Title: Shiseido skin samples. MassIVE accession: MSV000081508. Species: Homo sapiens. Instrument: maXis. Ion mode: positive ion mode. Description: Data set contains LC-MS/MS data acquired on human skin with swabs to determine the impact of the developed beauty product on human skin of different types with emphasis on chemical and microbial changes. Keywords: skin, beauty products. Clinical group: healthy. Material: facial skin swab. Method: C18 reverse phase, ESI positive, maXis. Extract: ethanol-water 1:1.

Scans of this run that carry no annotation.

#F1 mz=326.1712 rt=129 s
326.172 / 999
274.032 / 358
290.942 / 350
81.072 / 326
280.160 / 307
294.947 / 302
225.101 / 290
195.072 / 279
282.180 / 279
285.280 / 279
302.890 / 279
324.129 / 259
293.154 / 255
323.005 / 255

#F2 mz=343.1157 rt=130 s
343.116 / 999
265.098 / 481
145.047 / 305
317.088 / 260
163.071 / 258
253.901 / 238
284.098 / 220
341.271 / 215
313.882 / 205
137.135 / 188
316.143 / 188
207.104 / 183
215.025 / 170
323.948 / 155

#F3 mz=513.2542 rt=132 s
513.256 / 999
398.209 / 100
511.234 / 100
510.020 / 94
447.886 / 90
204.083 / 82
293.045 / 82
249.034 / 78
287.944 / 77
329.176 / 77
86.096 / 75
443.138 / 68
507.496 / 66
376.267 / 64

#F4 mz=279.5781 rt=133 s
268.072 / 999
277.082 / 454
185.080 / 286
169.049 / 254
259.061 / 230
154.063 / 216
202.052 / 186
188.089 / 185
143.088 / 183
98.974 / 182
195.012 / 162
97.024 / 155
248.094 / 150
126.988 / 145

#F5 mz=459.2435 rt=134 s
259.117 / 999
303.144 / 711
215.092 / 596
427.225 / 458
185.080 / 371
195.124 / 287
141.054 / 271
229.107 / 250
428.233 / 228
260.121 / 214
133.085 / 188
323.131 / 181
127.038 / 177
151.095 / 168

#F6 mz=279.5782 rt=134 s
259.067 / 999
185.081 / 876
223.057 / 663
268.083 / 605
232.056 / 438
277.073 / 323
153.053 / 308
169.046 / 255
128.985 / 230
195.018 / 200
177.007 / 195
188.979 / 193
158.044 / 182
223.128 / 178

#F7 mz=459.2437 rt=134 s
259.118 / 999
215.090 / 378
427.214 / 334
303.146 / 250
171.066 / 203
133.085 / 153
185.081 / 145
260.121 / 130
153.053 / 123
216.093 / 86
175.096 / 78
229.107 / 74
321.159 / 73
428.214 / 64

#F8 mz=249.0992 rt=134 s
249.099 / 999
225.073 / 81
215.122 / 75
182.072 / 67
145.016 / 65
189.045 / 64
103.021 / 62
190.048 / 62
163.026 / 62
196.065 / 61
117.093 / 51
214.915 / 50
181.044 / 49
195.056 / 47

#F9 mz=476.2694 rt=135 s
427.217 / 999
209.081 / 657
185.080 / 581
259.116 / 550
195.124 / 396
303.143 / 381
133.089 / 366
227.088 / 322
281.101 / 322
239.153 / 264
194.056 / 232
153.052 / 229
251.092 / 228
365.179 / 214

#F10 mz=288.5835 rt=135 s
268.068 / 999
185.079 / 731
115.073 / 603
202.045 / 426
241.046 / 411
259.079 / 387
171.035 / 375
98.978 / 366
255.116 / 350
204.076 / 347
153.070 / 344
277.081 / 329
206.889 / 308
173.116 / 265

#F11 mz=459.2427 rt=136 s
259.116 / 999
303.144 / 591
153.054 / 441
215.091 / 419
427.213 / 287
260.123 / 188
217.105 / 172
195.123 / 172
428.221 / 124
261.128 / 120
151.096 / 116
197.081 / 114
347.169 / 99
229.110 / 71

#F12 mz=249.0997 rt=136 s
249.098 / 999
233.085 / 184
163.034 / 75
207.060 / 72
145.019 / 65
146.043 / 51
145.055 / 50
181.056 / 49
168.059 / 48
151.051 / 47
231.137 / 46
123.041 / 44
167.043 / 42
168.032 / 42

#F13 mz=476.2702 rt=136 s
227.090 / 999
259.115 / 781
427.218 / 760
209.082 / 595
303.147 / 508
281.102 / 470
185.079 / 308
215.089 / 237
197.080 / 216
153.056 / 198
133.085 / 177
304.152 / 170
195.123 / 169
311.112 / 153

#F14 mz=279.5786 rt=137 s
268.069 / 999
277.075 / 563
185.079 / 522
153.054 / 500
259.064 / 449
158.998 / 251
263.094 / 212
203.026 / 204
179.024 / 199
155.024 / 187
97.029 / 184
270.063 / 167
262.937 / 159
232.066 / 157

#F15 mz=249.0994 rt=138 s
249.097 / 999
180.050 / 571
233.085 / 488
145.032 / 418
178.056 / 399
235.052 / 364
148.050 / 361
151.047 / 361
229.084 / 361
126.039 / 341
182.065 / 329
231.056 / 326
175.062 / 319
227.087 / 319

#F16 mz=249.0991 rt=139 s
249.099 / 999
229.080 / 443
233.087 / 408
140.050 / 317
191.934 / 257
221.054 / 257
118.992 / 252
133.093 / 237
131.069 / 219
109.030 / 209
224.080 / 199
201.058 / 196
231.051 / 176
155.015 / 174

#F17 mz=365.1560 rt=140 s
365.160 / 999
363.162 / 385
270.925 / 136
136.075 / 125
237.011 / 117
129.101 / 109
163.050 / 107
249.084 / 101
190.997 / 99
89.063 / 91
215.140 / 87
267.101 / 79
153.019 / 72
316.908 / 70

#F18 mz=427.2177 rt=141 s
215.090 / 999
259.116 / 806
197.078 / 493
281.894 / 431
250.104 / 411
141.066 / 395
296.032 / 382
111.051 / 356
153.053 / 356
309.046 / 356
362.890 / 346
260.136 / 313
273.139 / 310
305.056 / 304

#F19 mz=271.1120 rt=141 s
271.112 / 999
252.961 / 99
233.067 / 97
161.050 / 83
207.056 / 81
234.952 / 79
255.103 / 79
138.045 / 76
256.933 / 71
135.053 / 68
171.049 / 68
251.083 / 64
234.093 / 62
167.027 / 61

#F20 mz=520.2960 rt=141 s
471.244 / 999
303.143 / 519
239.148 / 444
347.172 / 333
259.119 / 281
472.258 / 277
215.094 / 249
177.112 / 172
260.120 / 166
348.174 / 151
195.122 / 149
520.301 / 131
304.146 / 130
507.499 / 128

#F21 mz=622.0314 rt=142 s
622.032 / 999
558.015 / 109
351.962 / 101
310.135 / 94
352.951 / 94
496.680 / 94
493.016 / 85
458.973 / 82
540.003 / 82
226.918 / 79
416.027 / 76
330.966 / 73
527.218 / 73
478.004 / 72

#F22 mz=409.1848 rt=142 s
409.183 / 999
407.187 / 117
379.084 / 56
407.148 / 54
312.210 / 53
403.902 / 47
258.990 / 46
371.871 / 46
173.011 / 45
233.070 / 45
279.057 / 45
365.149 / 44
291.085 / 34
393.021 / 33

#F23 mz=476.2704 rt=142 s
427.224 / 999
153.055 / 372
229.103 / 304
249.093 / 292
229.147 / 271
259.117 / 257
215.131 / 203
397.989 / 203
195.129 / 201
303.157 / 201
459.347 / 199
330.202 / 192
415.147 / 174
457.193 / 174

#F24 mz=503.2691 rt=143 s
303.144 / 999
259.118 / 805
347.171 / 638
215.089 / 449
471.243 / 354
153.055 / 333
171.064 / 243
195.122 / 238
133.086 / 206
260.120 / 184
273.134 / 168
304.149 / 156
348.174 / 156
472.246 / 152

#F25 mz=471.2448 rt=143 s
303.149 / 999
259.115 / 815
347.175 / 648
471.239 / 625
229.103 / 599
185.082 / 590
177.114 / 507
442.865 / 420
215.101 / 400
348.185 / 391
260.121 / 383
107.050 / 334
132.102 / 325
303.216 / 322

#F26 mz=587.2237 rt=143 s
541.215 / 999
542.237 / 131
391.125 / 109
454.159 / 96
497.192 / 94
207.059 / 91
347.106 / 87
525.264 / 70
498.197 / 62
303.070 / 59
414.886 / 56
538.529 / 55
539.772 / 54
244.060 / 54

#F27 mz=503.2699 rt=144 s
303.144 / 999
347.171 / 612
259.120 / 414
471.245 / 219
153.055 / 196
215.090 / 178
304.145 / 167
133.086 / 153
348.174 / 134
241.106 / 123
195.121 / 114
197.080 / 79
171.065 / 77
472.244 / 76

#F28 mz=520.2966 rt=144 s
471.241 / 999
303.144 / 904
347.172 / 738
259.119 / 649
153.053 / 389
271.110 / 278
472.251 / 212
215.092 / 190
195.122 / 157
109.029 / 149
507.496 / 145
304.146 / 133
177.113 / 113
348.172 / 107

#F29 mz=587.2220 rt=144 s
541.215 / 999
391.134 / 192
542.221 / 176
271.126 / 167
587.225 / 144
526.264 / 132
543.216 / 131
435.160 / 124
233.075 / 123
497.188 / 115
145.023 / 104
207.060 / 100
409.007 / 98
173.970 / 97

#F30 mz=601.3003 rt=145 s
601.300 / 999
599.278 / 113
525.254 / 93
375.974 / 82
156.078 / 79
512.018 / 78
411.129 / 73
301.950 / 71
599.696 / 68
390.128 / 67
412.157 / 65
233.062 / 64
530.247 / 63
405.077 / 60

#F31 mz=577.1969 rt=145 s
541.223 / 999
542.215 / 690
344.864 / 288
382.243 / 279
563.254 / 274
273.114 / 267
391.147 / 251
365.819 / 235
301.063 / 232
577.204 / 232
271.104 / 230
281.069 / 230
499.105 / 225
365.112 / 207

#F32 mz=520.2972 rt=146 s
471.239 / 999
259.120 / 908
347.164 / 750
303.143 / 634
365.180 / 536
472.261 / 438
498.492 / 401
153.053 / 394
239.148 / 357
185.081 / 324
321.157 / 285
260.122 / 270
277.123 / 235
520.297 / 229

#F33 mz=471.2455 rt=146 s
215.091 / 999
259.116 / 843
363.039 / 709
205.085 / 650
327.111 / 650
196.131 / 628
357.389 / 607
153.060 / 596
347.170 / 564
163.113 / 558
281.150 / 526
250.928 / 505
373.013 / 505
158.117 / 494

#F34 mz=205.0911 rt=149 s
205.090 / 999
183.078 / 255
161.066 / 97
139.049 / 75
152.061 / 46
152.959 / 33
184.998 / 27
170.966 / 27
185.934 / 21
137.013 / 18
193.065 / 13
161.985 / 13
184.836 / 9
183.995 / 7

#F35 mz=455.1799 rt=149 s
409.172 / 999
233.069 / 238
410.185 / 125
312.121 / 111
388.188 / 108
277.092 / 107
276.909 / 93
375.797 / 83
141.054 / 79
259.108 / 78
208.083 / 73
253.021 / 70
123.041 / 64
259.051 / 63

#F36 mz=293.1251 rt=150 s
293.125 / 999
277.112 / 147
207.055 / 68
271.115 / 63
189.043 / 36
233.072 / 35
225.062 / 31
147.050 / 30
169.063 / 29
171.049 / 24
167.066 / 24
166.054 / 21
182.068 / 21
224.076 / 21

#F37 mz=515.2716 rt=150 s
303.142 / 999
197.079 / 786
215.092 / 755
391.201 / 724
151.097 / 639
153.053 / 624
515.267 / 522
347.162 / 494
498.489 / 414
507.501 / 380
329.151 / 369
305.147 / 349
347.181 / 349
133.086 / 321

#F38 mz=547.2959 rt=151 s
347.171 / 999
303.145 / 623
391.196 / 481
259.120 / 391
241.106 / 244
515.274 / 237
215.092 / 215
348.173 / 185
153.055 / 172
197.083 / 144
109.028 / 108
285.132 / 99
195.123 / 97
516.270 / 96

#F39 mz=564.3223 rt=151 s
347.170 / 999
515.271 / 790
391.199 / 697
303.145 / 683
564.325 / 298
516.273 / 263
348.176 / 263
153.054 / 261
195.124 / 229
259.118 / 228
215.089 / 219
239.149 / 173
392.197 / 154
177.113 / 130

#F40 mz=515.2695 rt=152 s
293.128 / 999
241.107 / 933
391.194 / 804
303.144 / 712
347.173 / 610
153.054 / 503
259.123 / 411
151.097 / 360
185.080 / 323
353.136 / 311
216.105 / 277
229.112 / 260
476.757 / 248
146.024 / 241

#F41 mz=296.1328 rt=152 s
296.134 / 999
233.082 / 566
173.085 / 534
211.050 / 485
189.084 / 461
273.109 / 453
294.135 / 449
237.119 / 445
277.091 / 404
154.039 / 392
115.061 / 364
230.073 / 364
158.995 / 360
217.083 / 352

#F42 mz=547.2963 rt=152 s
347.171 / 999
303.144 / 669
259.117 / 574
391.197 / 441
515.267 / 333
215.094 / 293
241.107 / 272
153.056 / 239
197.081 / 197
499.150 / 187
304.148 / 164
239.150 / 159
133.084 / 131
348.171 / 112

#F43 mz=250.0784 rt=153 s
250.080 / 999
201.004 / 435
193.061 / 316
107.047 / 305
237.029 / 280
138.024 / 145
189.014 / 136
110.010 / 126
170.086 / 117
147.079 / 111
151.097 / 109
84.957 / 108
221.055 / 107
202.065 / 106

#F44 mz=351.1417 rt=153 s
351.139 / 999
202.124 / 90
263.100 / 86
273.165 / 83
231.091 / 78
99.042 / 76
242.899 / 72
133.090 / 70
304.123 / 70
130.092 / 67
308.201 / 51
349.288 / 46
194.040 / 45
321.123 / 44

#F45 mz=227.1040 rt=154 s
227.104 / 999
205.091 / 158
183.079 / 107
161.065 / 77
207.052 / 63
189.044 / 26
174.071 / 25
163.025 / 16
225.064 / 16
137.017 / 12
168.093 / 11
219.079 / 10
143.958 / 10
160.058 / 9

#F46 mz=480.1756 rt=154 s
480.177 / 999
133.048 / 386
250.078 / 287
115.038 / 268
295.099 / 257
315.121 / 227
107.052 / 212
87.044 / 205
150.076 / 158
193.064 / 150
191.110 / 144
163.058 / 139
265.078 / 139
367.106 / 137

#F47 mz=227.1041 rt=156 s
227.104 / 999
205.091 / 442
183.077 / 113
207.054 / 105
196.085 / 97
139.053 / 55
161.063 / 52
206.086 / 51
189.041 / 46
183.054 / 36
152.059 / 33
225.064 / 31
174.074 / 27
177.057 / 27

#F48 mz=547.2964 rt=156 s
347.169 / 999
391.196 / 502
303.143 / 477
241.110 / 245
348.176 / 215
197.080 / 173
109.029 / 171
153.055 / 146
215.089 / 142
515.264 / 134
259.117 / 104
133.084 / 95
315.141 / 93
285.135 / 77

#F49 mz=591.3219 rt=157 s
347.171 / 999
391.197 / 903
303.144 / 618
435.223 / 518
559.299 / 329
259.116 / 270
153.055 / 248
241.108 / 245
133.087 / 181
197.081 / 176
348.171 / 156
392.199 / 127
109.028 / 103
215.092 / 93

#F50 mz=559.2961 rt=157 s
435.225 / 999
303.135 / 469
285.129 / 445
391.188 / 438
109.028 / 290
347.176 / 290
339.939 / 278
545.518 / 276
559.288 / 261
259.057 / 254
76.042 / 250
528.522 / 233
178.122 / 229
505.551 / 229

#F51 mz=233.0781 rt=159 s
233.078 / 999
200.044 / 137
165.952 / 136
134.070 / 122
193.081 / 107
97.988 / 106
191.003 / 106
175.026 / 91
197.123 / 90
154.052 / 68
147.041 / 35

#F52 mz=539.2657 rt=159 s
539.270 / 999
207.102 / 51
470.676 / 51
181.038 / 41
480.470 / 40
315.138 / 37
507.530 / 36
295.082 / 35
522.220 / 35
219.105 / 33
281.116 / 31
356.126 / 31
508.136 / 31
500.225 / 30

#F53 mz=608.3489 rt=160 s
559.294 / 999
303.143 / 881
347.171 / 626
608.347 / 524
153.053 / 327
259.118 / 301
560.297 / 257
315.137 / 222
391.192 / 205
239.148 / 179
215.091 / 171
197.080 / 168
304.145 / 160
241.105 / 160

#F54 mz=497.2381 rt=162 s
497.234 / 999
495.240 / 49
137.052 / 23
211.133 / 21
385.454 / 20
356.235 / 19
448.210 / 19
442.485 / 18
271.096 / 17
307.118 / 16
471.995 / 16
451.066 / 15
369.379 / 15
181.045 / 15

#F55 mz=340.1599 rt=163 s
340.160 / 999
320.103 / 315
329.106 / 276
249.110 / 215
338.152 / 154
167.067 / 150
192.052 / 93
158.998 / 78
337.656 / 56
98.976 / 53
218.067 / 49
251.082 / 46
269.009 / 44
219.105 / 41

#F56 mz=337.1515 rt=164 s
337.152 / 999
233.069 / 101
321.142 / 90
251.080 / 66
189.044 / 55
158.042 / 36
207.051 / 35
173.080 / 34
125.059 / 30
217.104 / 30
314.099 / 28
153.056 / 27
160.056 / 27
299.122 / 27

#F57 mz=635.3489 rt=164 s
347.170 / 999
303.145 / 993
153.055 / 699
435.223 / 695
603.328 / 606
391.196 / 602
259.118 / 570
239.150 / 448
285.135 / 331
241.107 / 308
215.092 / 225
604.323 / 211
197.079 / 158
133.086 / 147

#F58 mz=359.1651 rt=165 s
359.165 / 999
189.045 / 66
343.151 / 53
277.098 / 49
173.079 / 48
337.150 / 44
153.054 / 36
160.058 / 36
217.107 / 33
233.066 / 31
181.046 / 29
188.069 / 27
251.084 / 25
133.086 / 25

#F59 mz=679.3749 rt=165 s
391.197 / 999
347.171 / 993
435.224 / 936
303.144 / 635
259.117 / 401
241.107 / 351
647.349 / 336
436.227 / 266
153.056 / 264
348.177 / 240
392.200 / 218
283.176 / 212
285.136 / 201
133.087 / 173

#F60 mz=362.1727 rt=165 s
362.174 / 999
360.172 / 134
181.051 / 56
360.669 / 53
359.663 / 51
283.127 / 34
173.076 / 32
153.053 / 29
219.083 / 28
347.168 / 28
343.097 / 24
261.124 / 21
133.089 / 19
194.102 / 18

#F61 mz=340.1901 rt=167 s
89.059 / 999
195.123 / 841
133.086 / 745
239.149 / 655
177.112 / 607
153.056 / 581
151.097 / 526
338.158 / 439
259.119 / 359
283.175 / 359
197.085 / 350
107.073 / 348
241.105 / 305
303.146 / 286

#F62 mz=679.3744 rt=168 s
435.221 / 999
479.245 / 929
303.147 / 863
391.194 / 859
347.171 / 636
647.343 / 625
285.131 / 556
241.104 / 496
259.117 / 453
329.161 / 332
133.084 / 324
239.150 / 297
392.199 / 286
480.250 / 285

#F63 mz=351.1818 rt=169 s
217.106 / 999
261.131 / 855
173.074 / 518
133.086 / 436
305.158 / 384
109.028 / 291
166.087 / 289
178.111 / 278
215.094 / 268
303.140 / 261
330.102 / 238
220.133 / 221
127.038 / 215
228.123 / 215

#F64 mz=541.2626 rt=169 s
541.265 / 999
539.265 / 772
481.271 / 532
507.499 / 342
181.046 / 245
297.836 / 233
219.097 / 224
432.943 / 204
286.085 / 200
482.262 / 198
340.052 / 196
538.198 / 196
519.503 / 188
359.166 / 184

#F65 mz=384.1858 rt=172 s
384.185 / 999
381.681 / 144
382.180 / 134
173.076 / 84
217.108 / 68
305.153 / 67
261.129 / 53
241.106 / 41
358.181 / 33
285.185 / 32
226.095 / 30
153.059 / 29
119.075 / 28
306.159 / 27

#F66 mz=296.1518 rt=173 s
296.153 / 999
249.107 / 196
181.049 / 163
294.142 / 132
87.048 / 113
219.084 / 88
179.103 / 88
262.987 / 82
279.234 / 82
209.164 / 80
261.089 / 77
198.081 / 73
219.019 / 69
250.183 / 68

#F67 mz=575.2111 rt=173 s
575.211 / 999
572.322 / 153
157.082 / 70
287.059 / 64
572.704 / 64
298.690 / 59
250.120 / 57
401.141 / 55
425.086 / 55
249.115 / 52
573.220 / 51
157.053 / 50
573.272 / 48
141.052 / 47

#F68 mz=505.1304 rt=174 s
505.133 / 999
453.253 / 386
145.067 / 256
209.160 / 253
191.079 / 183
421.023 / 171
133.098 / 165
425.175 / 157
414.171 / 156
498.491 / 151
430.167 / 145
228.983 / 139
471.118 / 137
495.152 / 137

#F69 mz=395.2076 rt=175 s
217.105 / 999
305.156 / 577
349.182 / 527
133.087 / 395
261.132 / 379
173.081 / 379
153.054 / 345
89.058 / 315
241.105 / 274
391.191 / 250
303.141 / 218
393.219 / 215
273.132 / 211
109.027 / 188

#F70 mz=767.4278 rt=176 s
435.224 / 999
479.247 / 843
347.169 / 590
523.276 / 559
391.196 / 534
567.302 / 483
241.109 / 390
329.160 / 329
285.135 / 320
303.150 / 271
480.250 / 243
153.054 / 241
735.394 / 216
177.113 / 207

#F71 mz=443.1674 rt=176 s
443.165 / 999
377.003 / 219
327.735 / 192
330.014 / 190
417.187 / 190
326.990 / 178
212.929 / 175
325.213 / 175
382.089 / 170
400.156 / 170
409.258 / 166
372.808 / 165
335.116 / 156
334.724 / 146

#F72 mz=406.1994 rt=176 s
406.199 / 999
403.694 / 89
305.157 / 77
261.131 / 59
349.184 / 52
217.101 / 42
173.079 / 39
303.142 / 34
283.175 / 32
391.192 / 30
404.199 / 29
175.101 / 27
109.025 / 25
347.167 / 25

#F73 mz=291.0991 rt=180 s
291.100 / 999
282.093 / 502
98.977 / 422
159.000 / 358
272.122 / 303
210.076 / 298
137.059 / 294
177.004 / 239
282.241 / 232
237.028 / 230
178.045 / 222
287.083 / 213
213.036 / 204
284.089 / 204

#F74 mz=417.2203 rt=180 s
217.106 / 999
153.053 / 882
261.129 / 691
305.155 / 629
349.183 / 625
133.086 / 432
89.058 / 356
219.122 / 267
218.112 / 249
241.108 / 244
173.079 / 242
393.216 / 215
109.028 / 209
285.131 / 200

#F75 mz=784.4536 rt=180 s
784.453 / 999
479.244 / 383
567.309 / 332
435.225 / 287
523.267 / 246
241.106 / 239
736.401 / 230
568.296 / 181
735.393 / 155
177.110 / 154
391.194 / 154
524.276 / 154
259.121 / 153
475.187 / 124

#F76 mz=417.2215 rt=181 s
305.155 / 999
217.105 / 561
261.134 / 519
173.080 / 427
133.085 / 382
391.196 / 380
153.055 / 331
89.061 / 330
349.174 / 305
347.169 / 225
109.026 / 223
239.153 / 221
195.127 / 195
393.206 / 193

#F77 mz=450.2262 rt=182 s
450.226 / 999
447.722 / 263
349.183 / 160
261.129 / 111
448.224 / 76
305.158 / 64
447.211 / 60
241.106 / 57
217.107 / 57
173.078 / 55
393.209 / 50
153.054 / 48
329.157 / 41
185.078 / 40

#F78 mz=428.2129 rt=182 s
428.212 / 999
239.149 / 257
195.123 / 231
425.707 / 151
305.156 / 146
261.129 / 114
133.085 / 102
217.107 / 98
349.183 / 96
151.095 / 95
153.052 / 83
327.203 / 82
241.111 / 82
109.030 / 69

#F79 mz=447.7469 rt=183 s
261.130 / 999
217.105 / 721
305.158 / 542
349.183 / 494
423.221 / 443
393.207 / 366
233.066 / 242
431.211 / 227
423.725 / 205
322.119 / 199
285.131 / 175
153.053 / 171
133.083 / 163
89.058 / 161

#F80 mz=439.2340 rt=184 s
217.105 / 999
261.131 / 644
349.188 / 584
305.159 / 527
173.077 / 480
109.028 / 442
89.062 / 319
195.122 / 276
283.175 / 275
347.175 / 265
303.143 / 252
153.057 / 246
391.193 / 245
350.182 / 219

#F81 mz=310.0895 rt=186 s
310.088 / 999
247.076 / 203
281.934 / 188
235.071 / 176
181.054 / 161
194.134 / 160
227.057 / 156
300.096 / 156
140.988 / 140
127.039 / 137
137.094 / 133
263.102 / 133
277.083 / 132
228.067 / 130

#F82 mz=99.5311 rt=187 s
99.006 / 999
99.531 / 235
99.056 / 55

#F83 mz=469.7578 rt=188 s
261.130 / 999
349.184 / 685
217.105 / 526
435.217 / 500
173.080 / 420
391.196 / 379
393.208 / 368
262.133 / 309
151.098 / 289
251.086 / 261
189.040 / 253
305.158 / 240
437.230 / 202
413.181 / 196

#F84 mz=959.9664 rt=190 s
959.970 / 999
958.002 / 531
470.820 / 350
329.136 / 290
487.479 / 263
291.076 / 256
587.582 / 244
702.372 / 229
286.138 / 227
644.184 / 215
347.169 / 212
109.027 / 208
345.168 / 208
479.246 / 205

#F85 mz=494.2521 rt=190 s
494.250 / 999
491.244 / 253
261.129 / 223
305.155 / 212
491.742 / 201
492.240 / 141
479.251 / 126
327.207 / 119
435.224 / 103
173.077 / 102
349.178 / 101
133.085 / 100
283.170 / 97
259.120 / 73

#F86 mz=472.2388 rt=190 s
472.238 / 999
195.121 / 282
239.145 / 213
469.233 / 165
133.085 / 154
435.220 / 142
283.179 / 129
195.158 / 125
285.133 / 111
305.169 / 109
349.184 / 109
393.214 / 108
394.225 / 105
283.148 / 104

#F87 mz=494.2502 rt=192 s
494.253 / 999
491.752 / 191
491.239 / 137
492.248 / 136
277.105 / 125
283.182 / 102
305.156 / 99
329.162 / 92
435.218 / 92
87.048 / 88
437.249 / 87
393.217 / 83
261.131 / 79
469.197 / 78

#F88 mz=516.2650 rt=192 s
516.266 / 999
514.260 / 165
349.188 / 147
508.503 / 125
402.659 / 118
508.017 / 92
338.893 / 90
413.178 / 90
227.013 / 86
285.182 / 85
217.104 / 81
499.005 / 81
226.080 / 78
163.033 / 77

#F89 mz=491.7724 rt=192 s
262.136 / 999
305.155 / 877
306.152 / 796
173.080 / 740
153.053 / 690
479.253 / 674
133.085 / 654
261.131 / 622
217.104 / 540
339.171 / 536
393.203 / 512
489.769 / 508
251.077 / 483
315.127 / 475

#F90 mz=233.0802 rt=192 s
233.080 / 999
199.002 / 194
119.089 / 164
99.079 / 158
216.051 / 150
166.054 / 149
189.086 / 144
173.034 / 125
211.074 / 105
181.030 / 87
217.074 / 87
189.044 / 70
213.920 / 68
215.071 / 68

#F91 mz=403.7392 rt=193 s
395.225 / 999
387.238 / 720
207.054 / 701
380.098 / 642
351.981 / 578
295.056 / 539
254.143 / 495
401.672 / 495
251.948 / 490
291.044 / 480
292.024 / 480
391.176 / 475
205.090 / 446
175.083 / 421
